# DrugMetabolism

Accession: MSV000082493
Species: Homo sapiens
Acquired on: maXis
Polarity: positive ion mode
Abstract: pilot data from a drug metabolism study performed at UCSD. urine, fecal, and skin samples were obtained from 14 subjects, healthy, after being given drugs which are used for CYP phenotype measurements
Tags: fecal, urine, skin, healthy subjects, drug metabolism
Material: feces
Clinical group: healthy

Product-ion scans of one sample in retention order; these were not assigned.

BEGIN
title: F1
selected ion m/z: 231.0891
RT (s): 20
#m/e	I(rel)
84.0700	74
89.0194	64
100.0808	71
114.0454	61
116.0671	336
124.0060	76
142.0826	61
150.0604	64
170.1366	92
171.0503	71
184.1094	165
185.0905	333
186.0939	64
212.0377	99
212.0902	58
212.1800	71
215.0560	84
231.0883	999
END

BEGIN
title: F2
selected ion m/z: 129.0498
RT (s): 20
#m/e	I(rel)
82.0234	28
84.0424	149
104.0741	47
105.0689	23
110.0297	20
110.9965	23
112.0838	56
114.0048	35
114.0712	33
121.0869	35
129.0497	999
END

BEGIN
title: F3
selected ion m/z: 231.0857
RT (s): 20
#m/e	I(rel)
103.0292	68
116.0756	60
142.9963	128
143.0791	60
160.0168	117
160.9997	63
167.0345	63
177.1385	65
179.0026	68
184.1078	347
185.0987	237
188.9801	65
190.0278	63
196.0653	65
196.1365	104
207.0208	109
214.0943	68
231.0840	999
END

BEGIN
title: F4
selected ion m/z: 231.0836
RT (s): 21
#m/e	I(rel)
100.0711	48
116.0687	90
124.0246	43
143.1145	40
151.0351	67
152.0679	52
152.1066	65
168.9747	43
174.0160	43
184.1081	100
185.0871	129
186.0902	43
186.1265	62
186.9885	42
192.0438	55
212.1285	43
213.1946	55
231.0847	999
END

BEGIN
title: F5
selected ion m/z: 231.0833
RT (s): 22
#m/e	I(rel)
85.0810	37
100.0748	53
116.0650	29
137.1073	50
149.0599	47
172.0296	37
175.1221	32
184.1084	120
184.1394	39
185.0355	34
185.0870	29
187.0359	25
188.9692	32
201.0295	26
212.0568	28
213.9624	25
215.1415	39
231.0843	999
END

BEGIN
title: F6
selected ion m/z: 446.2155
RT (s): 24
#m/e	I(rel)
86.0926	569
132.0286	97
132.0985	999
145.0530	76
190.9598	94
227.0290	67
245.1344	73
246.0798	70
256.9358	76
296.0609	70
299.0611	73
302.9189	76
316.1142	88
317.1062	97
321.0592	67
331.0467	76
377.1191	73
444.1462	106
END

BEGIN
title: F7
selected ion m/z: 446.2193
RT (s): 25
#m/e	I(rel)
132.1012	999
133.1042	157
150.0602	74
203.1000	96
221.0733	84
228.9775	77
254.8947	74
267.0825	64
269.0112	80
280.9624	84
291.0703	64
296.9588	64
314.1339	100
316.1218	61
320.1109	74
365.1570	74
438.6709	112
444.1041	77
END

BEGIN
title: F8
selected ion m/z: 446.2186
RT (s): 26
#m/e	I(rel)
86.0923	256
131.9646	60
132.0670	73
132.0987	999
133.1011	136
145.0402	70
166.0856	70
229.0002	81
260.0046	70
328.1591	65
337.1022	63
364.0828	68
380.2372	63
388.0411	91
396.9464	70
426.1917	68
439.8441	70
444.1480	68
END

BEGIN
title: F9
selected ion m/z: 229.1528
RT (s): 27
#m/e	I(rel)
89.0538	73
106.0357	62
132.9691	80
149.0567	114
159.0001	66
163.9407	83
168.0668	59
170.9966	62
176.9734	73
179.0043	76
179.0621	104
182.1338	104
186.9712	90
193.0517	104
203.0093	69
214.1173	118
219.0585	111
229.1547	999
END

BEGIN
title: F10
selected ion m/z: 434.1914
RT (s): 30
#m/e	I(rel)
118.0833	58
120.0652	58
171.0701	53
205.0814	104
218.0888	62
234.0735	74
267.0498	67
269.1226	60
274.9683	69
281.1357	55
303.1605	67
319.1047	69
338.0589	76
355.0835	67
389.8725	74
399.1467	101
416.1678	58
434.1899	999
END

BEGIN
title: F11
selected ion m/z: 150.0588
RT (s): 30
#m/e	I(rel)
80.9909	392
105.0289	999
113.0152	571
117.0146	464
117.9298	321
128.0173	375
131.9172	285
131.9948	428
133.0926	303
END

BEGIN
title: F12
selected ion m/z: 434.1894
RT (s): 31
#m/e	I(rel)
108.0678	44
178.9936	44
187.9949	68
203.0573	42
213.0841	73
227.0951	42
232.9953	42
247.0103	47
257.1956	54
260.9886	44
322.0068	55
325.1550	46
329.1849	47
342.0260	42
355.1292	42
406.2111	76
417.1083	52
434.1870	999
END

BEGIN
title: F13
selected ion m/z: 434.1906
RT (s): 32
#m/e	I(rel)
159.0627	62
168.1103	30
234.9882	27
257.1026	34
266.1014	28
305.0131	32
306.1389	56
323.1508	34
353.0897	32
361.1595	39
368.2298	30
373.2047	35
383.1735	28
391.3160	35
406.1805	35
416.1396	28
419.1458	32
434.1883	999
END

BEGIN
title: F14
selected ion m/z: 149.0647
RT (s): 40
#m/e	I(rel)
89.9352	403
105.0311	999
107.0108	333
END

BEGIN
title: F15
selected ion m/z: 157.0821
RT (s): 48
#m/e	I(rel)
100.9496	73
102.9333	57
106.9879	375
115.9526	67
124.9846	54
125.0033	137
128.9326	57
133.9775	153
135.9381	64
142.9843	137
143.9797	102
153.9583	86
157.0826	999
END

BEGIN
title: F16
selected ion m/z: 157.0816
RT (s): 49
#m/e	I(rel)
106.9892	56
110.9578	87
124.9818	114
128.0575	93
133.0217	71
133.9447	68
135.9467	124
140.0035	87
141.0749	68
143.0460	62
146.0375	102
157.0826	999
END

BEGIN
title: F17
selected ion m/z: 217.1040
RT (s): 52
#m/e	I(rel)
105.0129	45
105.0306	200
151.0232	79
160.9867	132
165.0063	66
175.9718	63
182.0314	79
183.1048	92
193.0110	103
194.0786	53
195.0495	208
198.0310	47
204.0540	100
205.0370	66
209.0691	61
215.0209	53
217.1044	999
END

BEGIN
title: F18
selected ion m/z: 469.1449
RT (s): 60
#m/e	I(rel)
146.0584	141
192.0596	94
194.0592	73
225.8443	47
267.0510	50
288.8819	56
289.0836	91
307.0714	126
311.0262	50
329.1828	56
337.1042	999
338.1376	56
344.0399	82
367.2103	85
382.8568	62
398.9877	53
443.2628	65
450.9791	73
END

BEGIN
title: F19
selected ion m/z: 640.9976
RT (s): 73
#m/e	I(rel)
219.0643	894
274.0117	552
331.9804	552
337.0896	552
433.8697	657
438.9435	920
450.4661	526
455.0115	552
459.4466	631
472.5340	605
486.0129	999
514.3256	552
540.0006	579
561.5225	526
588.5477	579
593.2714	552
604.0172	631
639.1728	762
END

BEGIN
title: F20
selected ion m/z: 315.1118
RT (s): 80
#m/e	I(rel)
105.0322	102
149.0583	999
150.0630	114
242.9849	22
247.0875	25
257.9650	26
END

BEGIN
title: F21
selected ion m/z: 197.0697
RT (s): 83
#m/e	I(rel)
93.0640	488
95.0790	465
105.0320	511
154.9351	465
164.9877	511
172.9741	627
173.9690	465
174.9712	999
END

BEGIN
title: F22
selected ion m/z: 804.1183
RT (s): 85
#m/e	I(rel)
183.0975	999
184.1112	211
301.8960	85
388.1136	78
413.8024	54
532.8685	66
542.0238	63
553.4230	72
558.0969	63
565.7515	54
602.3289	78
612.5851	78
622.0190	60
639.8754	78
644.0122	145
645.0466	87
692.7437	78
747.9208	81
END

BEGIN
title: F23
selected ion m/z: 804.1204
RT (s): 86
#m/e	I(rel)
83.0180	39
181.0812	68
183.0711	126
183.0982	999
184.1010	141
392.9352	37
455.9299	42
493.1735	33
539.0217	33
540.7405	33
562.4662	33
585.8883	37
603.8156	39
644.0047	135
677.2626	43
683.4930	34
726.8588	36
745.1013	34
END

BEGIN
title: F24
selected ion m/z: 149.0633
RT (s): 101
#m/e	I(rel)
105.0309	999
107.9530	372
130.0892	581
146.9951	511
END

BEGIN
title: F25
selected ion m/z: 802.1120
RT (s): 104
#m/e	I(rel)
181.0811	999
183.0981	423
330.9377	63
361.0414	50
407.0503	66
427.5139	63
460.1009	50
488.0535	74
506.0920	47
536.9743	55
586.9534	66
622.0256	89
644.0220	108
658.9064	47
684.7354	76
775.9583	53
END

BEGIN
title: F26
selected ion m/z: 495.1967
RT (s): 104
#m/e	I(rel)
146.0530	109
264.1082	66
267.0215	69
272.9435	89
281.0735	69
337.1052	999
337.1536	92
338.1115	119
342.9123	79
348.9851	132
362.9163	119
378.9666	132
381.0360	86
389.9999	69
415.7805	99
421.8750	92
439.9632	66
492.1388	96
END

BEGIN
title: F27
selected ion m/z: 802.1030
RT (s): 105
#m/e	I(rel)
179.0646	71
179.1026	57
181.0826	999
182.0883	71
183.0993	468
467.8581	62
487.5338	57
546.9899	91
570.5839	60
599.9601	88
623.4324	74
639.7867	68
643.9945	111
644.0325	114
664.7376	57
681.2515	79
724.0049	111
782.0014	60
END

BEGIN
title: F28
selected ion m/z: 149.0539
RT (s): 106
#m/e	I(rel)
81.0674	302
103.0478	430
105.0285	999
112.9528	337
126.0412	267
130.0043	279
END

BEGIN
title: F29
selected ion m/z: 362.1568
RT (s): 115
#m/e	I(rel)
86.0964	308
112.1075	258
132.0982	333
133.1067	216
163.0748	408
164.0849	291
165.0775	300
185.0560	541
201.1255	266
201.9787	266
229.0949	325
231.0591	758
247.1304	391
298.1550	216
316.1700	350
350.0733	300
351.0308	283
362.1563	999
END

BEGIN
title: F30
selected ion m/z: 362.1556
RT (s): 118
#m/e	I(rel)
86.0919	230
130.0510	124
132.0977	303
163.0727	137
185.0569	299
201.1223	320
203.0631	470
231.0592	675
247.1213	141
268.0476	124
280.1337	248
280.1691	141
298.1421	205
304.0182	128
326.1299	120
331.8848	120
344.1471	145
362.1578	999
END

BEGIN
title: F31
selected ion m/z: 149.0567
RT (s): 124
#m/e	I(rel)
103.0352	52
105.0285	184
105.0689	46
132.0033	42
138.0542	67
147.0182	65
149.0563	999
END

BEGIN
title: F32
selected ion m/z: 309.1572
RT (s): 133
#m/e	I(rel)
84.0747	12
129.0299	12
173.0510	49
181.0478	38
203.0902	29
215.0241	12
225.0757	157
225.1777	12
229.0808	11
262.0515	11
274.0443	14
275.0928	115
276.0921	11
280.1212	176
281.1275	20
282.0922	13
301.0746	12
309.1572	999
END

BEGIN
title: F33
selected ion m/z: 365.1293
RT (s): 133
#m/e	I(rel)
84.0800	763
116.0350	710
132.0796	763
151.9813	815
213.1103	736
269.1294	657
270.1220	789
284.9828	683
299.0878	683
304.1562	736
319.1107	657
321.0392	999
327.1741	683
338.1143	763
343.1021	867
347.1834	841
349.1443	973
350.1131	683
END

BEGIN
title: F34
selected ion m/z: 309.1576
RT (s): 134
#m/e	I(rel)
173.0506	37
175.0359	15
181.0479	58
203.0925	17
217.0996	14
220.0365	17
225.0757	178
226.0766	19
236.0475	15
271.0905	15
275.0553	18
275.0922	230
280.0803	19
280.1227	194
281.1260	19
292.1635	15
293.1090	22
309.1585	999
END

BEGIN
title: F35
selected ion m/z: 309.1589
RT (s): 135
#m/e	I(rel)
119.0446	36
129.0191	49
162.0478	52
173.0522	124
177.1026	41
181.0447	111
182.0463	41
209.1533	42
225.0750	277
228.0858	40
252.1390	40
265.9028	38
270.9568	50
273.0801	40
275.0909	514
280.1217	510
283.0978	37
309.1575	999
END

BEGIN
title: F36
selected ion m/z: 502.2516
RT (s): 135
#m/e	I(rel)
116.0683	164
180.0224	84
208.0196	67
215.1370	136
217.1161	475
218.1181	116
286.1424	94
341.0531	229
342.1871	67
359.1897	139
369.1776	203
370.1722	144
385.0620	84
387.1862	999
388.1925	201
484.2538	118
499.2177	71
502.2531	315
END

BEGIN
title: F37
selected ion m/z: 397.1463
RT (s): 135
#m/e	I(rel)
139.0445	98
159.0450	66
185.0065	77
207.0210	66
217.1274	66
230.0646	70
235.0934	98
264.0997	77
299.1201	77
317.6993	94
335.9883	108
337.1059	134
352.1212	68
355.1927	68
356.9927	91
388.6960	80
394.8800	63
397.1454	999
END

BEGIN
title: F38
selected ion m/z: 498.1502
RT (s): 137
#m/e	I(rel)
133.0493	193
154.0552	171
185.0767	999
186.0901	226
209.0799	188
235.1062	160
240.0912	171
271.0085	160
317.1220	226
337.0526	199
414.7965	182
416.1250	182
441.1785	232
443.1882	171
452.9840	171
482.2606	221
490.2281	199
498.1570	552
END

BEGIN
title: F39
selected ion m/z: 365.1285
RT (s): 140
#m/e	I(rel)
185.0063	239
199.1357	188
219.0226	265
223.0905	341
239.0757	299
241.1321	248
251.0316	231
255.1344	222
271.1359	231
278.1873	282
296.1434	213
307.1134	222
317.0936	273
324.1533	248
346.1729	213
349.2153	205
355.3347	435
363.1588	999
END

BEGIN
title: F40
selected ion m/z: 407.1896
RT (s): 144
#m/e	I(rel)
101.0574	74
133.0548	92
160.0973	100
182.9997	112
208.0616	63
209.0833	92
213.1333	80
243.0606	69
278.1539	89
288.0801	86
336.9976	83
354.1040	72
356.8457	69
374.0766	69
389.1853	66
391.1935	83
405.2397	123
407.1892	999
END

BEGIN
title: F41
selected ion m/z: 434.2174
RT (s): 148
#m/e	I(rel)
87.0405	32
89.0534	12
107.0447	18
133.0881	20
149.0625	17
183.0641	91
193.0836	335
194.0904	20
252.1605	42
272.1093	14
300.0629	14
319.3638	13
349.1635	13
415.2545	44
432.1762	16
432.2224	17
432.2816	27
434.2177	999
END

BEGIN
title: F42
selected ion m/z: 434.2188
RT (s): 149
#m/e	I(rel)
87.0410	132
127.0708	80
152.0493	68
183.0655	371
193.0857	371
194.0875	112
218.0827	55
236.0949	59
252.1632	168
283.1501	59
289.1201	73
316.0661	59
360.7966	59
381.0318	59
390.1085	73
404.1270	71
423.7172	59
434.2174	999
END

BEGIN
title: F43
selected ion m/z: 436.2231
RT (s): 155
#m/e	I(rel)
235.0726	17
235.1333	20
265.0811	24
276.0603	12
291.0805	15
293.0768	24
294.0896	12
302.0831	12
347.1240	12
348.1260	80
349.1282	12
351.1378	17
365.1455	24
417.1441	12
418.2275	16
419.1954	52
419.3459	13
436.2245	999
END

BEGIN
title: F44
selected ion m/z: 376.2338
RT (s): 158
#m/e	I(rel)
123.0412	50
146.9913	63
148.0601	61
149.0564	105
171.0838	57
180.0989	72
219.1504	72
220.1144	55
271.0221	57
289.9448	72
308.1400	59
308.6967	74
321.2127	76
332.9871	55
338.1229	82
361.1018	53
374.1933	130
376.2342	999
END

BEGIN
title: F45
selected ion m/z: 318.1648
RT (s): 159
#m/e	I(rel)
105.0289	68
141.0899	61
149.0579	182
150.0624	190
159.0928	74
159.1164	55
170.0660	61
177.0664	53
193.0830	55
209.1537	63
223.0625	57
273.1363	63
289.0927	63
298.0936	61
301.1085	74
303.1727	63
316.2224	57
318.1649	999
END

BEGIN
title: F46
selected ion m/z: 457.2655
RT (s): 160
#m/e	I(rel)
86.0934	245
116.0673	184
149.0565	86
194.0825	92
201.1215	338
202.1277	109
229.1201	690
229.1502	343
230.1576	192
265.0199	71
297.1807	123
298.1811	90
314.2039	94
337.1070	84
342.2023	999
343.2035	253
424.4917	81
455.2622	84
END

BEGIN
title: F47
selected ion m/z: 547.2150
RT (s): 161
#m/e	I(rel)
137.0609	115
148.0572	109
261.0456	127
270.1187	84
337.1042	686
338.1045	189
345.0267	105
394.6655	115
401.0912	93
402.2059	124
444.0787	143
487.1556	289
488.1690	258
500.1953	105
508.2343	93
528.1076	90
545.2034	177
547.2121	999
END

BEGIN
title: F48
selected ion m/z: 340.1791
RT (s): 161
#m/e	I(rel)
99.0417	37
163.0736	154
169.0773	39
179.1030	40
184.9557	55
197.0935	42
207.0887	34
215.0282	37
225.1055	43
238.0911	63
265.0356	53
267.1295	42
267.1562	86
321.1073	43
334.1280	39
338.1088	586
338.1718	72
340.1751	999
END

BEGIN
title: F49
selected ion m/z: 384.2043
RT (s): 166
#m/e	I(rel)
86.0934	29
89.0516	33
97.0138	24
120.0807	45
130.0849	28
133.0845	24
149.0492	60
208.0745	28
211.0739	35
219.0181	23
288.2214	34
327.2166	23
334.7333	24
373.2049	30
381.4677	25
381.6995	101
382.2000	35
384.2036	999
END

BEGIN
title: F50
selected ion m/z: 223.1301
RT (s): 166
#m/e	I(rel)
105.0314	51
110.0724	54
117.0679	43
177.0490	37
183.0629	43
200.0979	99
201.9275	41
207.0645	49
207.1359	54
216.9689	66
223.1296	999
END

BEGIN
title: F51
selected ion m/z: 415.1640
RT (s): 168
#m/e	I(rel)
133.0836	57
144.0755	78
155.1006	62
164.9957	63
165.0531	93
209.0486	225
227.0578	225
239.8312	50
245.0672	511
259.0918	50
263.0796	382
272.0985	47
357.1364	93
370.0537	52
387.2337	49
413.0497	50
413.2036	114
415.1637	999
END

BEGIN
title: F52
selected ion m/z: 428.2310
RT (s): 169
#m/e	I(rel)
89.0572	60
99.0416	38
138.0933	36
144.0746	78
180.1042	54
210.1207	51
250.0968	40
254.1367	51
263.0847	37
305.1823	79
329.7770	38
334.1026	38
385.1512	38
425.2182	92
425.7204	101
426.2224	54
426.2488	67
428.2317	999
END

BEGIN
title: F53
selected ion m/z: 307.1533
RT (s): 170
#m/e	I(rel)
123.0397	59
137.1111	54
146.0440	61
153.0300	54
171.1073	76
180.1049	155
203.0824	87
221.0773	98
245.1206	128
270.1676	65
273.1982	59
287.1447	67
289.1494	89
292.0811	78
297.1834	57
305.1499	139
305.1870	118
307.1503	999
END

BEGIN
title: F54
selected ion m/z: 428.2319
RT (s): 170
#m/e	I(rel)
87.0366	56
89.0568	191
99.9842	58
124.0776	65
133.0654	68
133.0826	121
155.0982	92
164.1099	61
177.1140	67
183.1019	56
199.1234	190
221.1396	53
254.1396	55
335.8302	55
377.9840	53
400.0508	53
425.7273	152
428.2310	999
END

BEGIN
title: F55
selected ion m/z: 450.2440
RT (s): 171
#m/e	I(rel)
89.0574	55
133.0811	22
137.0403	20
144.0758	21
188.1057	18
199.1236	18
213.0880	20
246.0505	18
254.1413	28
272.0590	20
316.1651	20
340.1125	22
407.0489	34
439.2518	65
447.2365	39
447.7406	61
448.2202	35
450.2438	999
END

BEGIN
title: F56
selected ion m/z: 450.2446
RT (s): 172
#m/e	I(rel)
80.0501	78
89.0560	74
107.0430	55
133.0838	103
159.1183	60
177.1151	123
180.0948	77
199.1211	48
205.1231	49
221.1366	58
268.0499	46
339.9699	54
360.0589	46
395.0306	54
419.4358	52
447.7389	132
448.7337	57
450.2426	999
END

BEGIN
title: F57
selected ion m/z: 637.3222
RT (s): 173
#m/e	I(rel)
216.0983	46
220.1142	49
281.1747	49
308.9988	47
321.1364	54
327.1906	67
337.1081	72
343.1643	408
344.1711	627
345.1860	78
469.2572	163
512.2493	78
523.0033	61
541.2092	49
633.8465	56
634.3137	71
635.3028	95
637.3253	999
END

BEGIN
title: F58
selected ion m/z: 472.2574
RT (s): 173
#m/e	I(rel)
87.0405	201
89.0564	437
102.0663	214
124.0795	94
133.0830	482
134.0863	222
146.0916	86
177.1147	370
180.1016	88
186.1154	91
199.1230	150
221.1388	225
420.7873	88
443.2517	110
461.6931	86
469.2502	99
470.3086	145
472.2549	999
END

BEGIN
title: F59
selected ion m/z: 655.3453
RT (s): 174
#m/e	I(rel)
155.1071	69
177.0881	67
184.0725	62
325.1911	62
333.6551	69
337.1083	631
338.1090	999
339.1110	135
349.1902	65
365.1406	83
392.2216	67
490.2422	85
492.9738	77
566.3265	69
644.8599	75
652.3456	139
653.3606	108
655.3550	360
END

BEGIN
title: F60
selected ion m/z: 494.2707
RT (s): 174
#m/e	I(rel)
89.0544	49
133.0813	48
137.0577	37
142.0903	34
177.1066	44
217.1448	33
253.0732	34
302.6803	38
334.1053	31
336.1236	32
408.0891	30
443.1094	31
450.4195	33
475.2604	32
491.2563	62
491.7520	50
492.2849	49
494.2722	999
END

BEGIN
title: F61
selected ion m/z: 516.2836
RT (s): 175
#m/e	I(rel)
89.0575	39
133.0824	34
149.0540	48
209.1551	27
295.1513	38
302.9849	25
303.1143	24
309.1752	39
409.1758	24
410.6789	29
436.0337	31
445.1931	31
494.1664	31
505.2990	54
505.7800	34
513.2791	104
513.7728	74
516.2831	999
END

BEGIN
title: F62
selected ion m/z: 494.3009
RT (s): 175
#m/e	I(rel)
89.0573	179
124.0770	92
133.0812	184
155.0983	120
177.1112	142
178.9999	101
197.0128	90
221.1336	97
249.0427	93
267.0558	471
285.0166	142
285.0652	389
301.0919	92
303.0309	999
304.0326	133
305.0365	135
459.1320	392
460.1382	140
END

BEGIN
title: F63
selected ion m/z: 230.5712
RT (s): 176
#m/e	I(rel)
105.0301	999
106.0323	81
145.0153	61
149.0582	319
150.0605	146
160.9888	265
163.0248	97
165.9929	41
179.0002	295
181.0341	68
195.1341	28
197.0118	284
207.0548	128
208.0586	49
214.9906	28
215.0206	363
216.0228	34
225.0618	78
END

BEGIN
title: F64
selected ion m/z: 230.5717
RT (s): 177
#m/e	I(rel)
105.0298	999
106.0324	136
145.0156	135
149.0584	355
150.0611	159
160.9907	252
161.9947	25
163.0262	156
179.0019	185
181.0306	43
182.0445	27
197.0123	338
207.0518	258
211.0549	32
212.1010	40
215.0232	246
223.0283	44
225.0623	67
END

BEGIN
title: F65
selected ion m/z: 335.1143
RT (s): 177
#m/e	I(rel)
105.0296	54
160.9882	24
163.0223	21
207.0541	20
230.0694	999
231.0717	35
267.0566	42
295.0494	34
END

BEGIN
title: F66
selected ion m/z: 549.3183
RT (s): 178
#m/e	I(rel)
133.0835	44
144.0764	24
166.0870	28
188.0990	30
210.1145	24
233.0770	127
337.1048	999
338.1071	138
339.1057	26
END

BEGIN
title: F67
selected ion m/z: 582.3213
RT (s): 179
#m/e	I(rel)
98.9675	22
133.0787	26
166.0818	43
177.1031	27
267.1537	36
337.1046	31
338.1058	33
425.6532	27
476.5610	23
487.5522	22
505.8147	22
558.4239	22
571.3376	28
571.8319	39
579.3197	107
579.8449	48
580.3442	70
582.3189	999
END

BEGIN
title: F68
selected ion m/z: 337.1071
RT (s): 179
#m/e	I(rel)
85.0595	11
164.9793	8
178.0660	10
193.0592	8
215.0643	9
239.1447	8
254.1210	10
258.1270	9
273.1242	9
279.1464	8
293.1705	9
300.2149	8
316.0943	8
318.3901	8
331.2116	10
335.1446	13
335.1834	121
337.1047	999
END

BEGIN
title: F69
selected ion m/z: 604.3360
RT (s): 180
#m/e	I(rel)
89.0555	208
133.0832	88
144.0743	69
185.1395	64
205.1168	62
221.1396	67
233.0798	64
254.1301	62
296.1172	64
339.0954	77
365.1379	67
371.2243	79
378.2773	62
391.1673	73
593.3410	73
601.8637	69
602.3750	64
604.3347	999
END

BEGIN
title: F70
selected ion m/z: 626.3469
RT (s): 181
#m/e	I(rel)
477.9875	31
541.0096	46
591.3237	39
622.0319	67
623.0320	999
623.1135	22
623.3599	27
624.0374	205
624.2028	21
624.3599	24
626.3513	291
END

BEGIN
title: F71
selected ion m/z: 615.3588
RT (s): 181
#m/e	I(rel)
89.0563	999
133.0855	719
177.1094	348
277.1001	370
307.1686	561
337.1037	561
347.1545	494
389.0870	382
404.2085	707
489.2317	471
568.1409	348
580.6839	449
585.2876	561
595.2855	404
606.9843	348
612.3064	831
613.2881	393
613.3524	584
END

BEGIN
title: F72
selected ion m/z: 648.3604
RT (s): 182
#m/e	I(rel)
133.0848	78
335.1800	56
337.1043	999
338.1107	130
347.1122	36
355.2170	34
378.1612	40
420.7557	35
476.5537	33
491.9523	40
508.1990	33
513.1736	40
532.0661	45
645.2931	44
645.8637	57
646.2523	36
646.3804	46
648.3613	492
END

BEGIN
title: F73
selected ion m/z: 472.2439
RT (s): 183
#m/e	I(rel)
180.1001	571
192.1013	75
225.0778	80
232.1040	109
298.1904	91
303.1725	690
334.0977	153
345.1456	150
347.1591	786
348.1663	150
349.1648	125
355.1224	75
360.0488	83
431.0710	88
436.2209	83
469.2762	101
470.3107	93
472.2432	999
END

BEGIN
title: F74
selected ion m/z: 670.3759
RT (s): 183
#m/e	I(rel)
133.0865	163
149.0982	91
166.0873	184
263.1794	93
314.1800	91
337.0952	117
407.0482	93
409.2418	91
541.1326	112
545.1111	101
622.0128	117
631.2032	125
635.2977	120
643.0243	96
649.2552	91
667.3621	117
667.8161	125
670.3745	999
END
